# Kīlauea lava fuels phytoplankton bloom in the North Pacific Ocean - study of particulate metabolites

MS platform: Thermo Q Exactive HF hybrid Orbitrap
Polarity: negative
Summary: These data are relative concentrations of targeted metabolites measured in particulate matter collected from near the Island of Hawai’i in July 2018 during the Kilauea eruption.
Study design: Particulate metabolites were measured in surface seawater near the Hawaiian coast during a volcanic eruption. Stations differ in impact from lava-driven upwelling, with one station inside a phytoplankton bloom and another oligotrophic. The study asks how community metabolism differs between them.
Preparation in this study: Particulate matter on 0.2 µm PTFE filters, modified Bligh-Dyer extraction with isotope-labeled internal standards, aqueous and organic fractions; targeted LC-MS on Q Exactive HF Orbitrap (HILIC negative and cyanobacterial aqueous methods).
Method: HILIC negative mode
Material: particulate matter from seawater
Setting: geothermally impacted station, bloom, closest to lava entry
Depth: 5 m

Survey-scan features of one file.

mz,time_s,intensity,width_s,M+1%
171.066,485,7.2e4,10,-
194.868,486,1.2e5,70,-
154.087,486,7.9e4,16,-
473.284,488,9.3e4,9,-
411.090,488,8.9e4,24,-
112.985,488,5.6e4,8,-
184.061,489,8.4e4,10,-
235.121,489,7.8e4,7,-
107.933,490,1.8e5,17,-
60.967,491,2.1e5,24,-
84.008,491,1.2e5,33,-
134.960,491,1.1e5,26,-
242.079,492,2.6e5,11,-
146.045,492,1.9e5,13,-
161.045,492,1.3e5,21,-
237.871,492,1.1e5,29,-
355.099,492,6.7e4,8,-
228.916,492,6.4e4,8,-
61.027,493,1.9e5,33,-
242.104,493,8.8e4,20,-
227.201,493,7.8e4,19,-
150.937,494,1.1e5,48,-
272.884,495,9.1e4,23,-
132.867,495,8.7e4,7,-
137.940,495,6.0e4,4,-
187.072,495,5.9e4,9,-
173.957,496,3.0e5,32,-
189.077,496,5.0e4,8,-
292.892,497,1.4e5,22,-
127.896,497,9.4e4,65,-
208.934,498,1.1e5,17,-
310.903,498,1.1e5,26,-
234.872,498,8.4e4,17,-
136.936,498,8.1e4,12,-
82.953,498,6.1e4,8,-
156.943,499,1.8e5,47,-
171.139,499,8.7e4,13,-
129.091,499,6.4e4,15,-
60.870,500,2.7e5,5,-
214.082,500,2.4e5,10,-
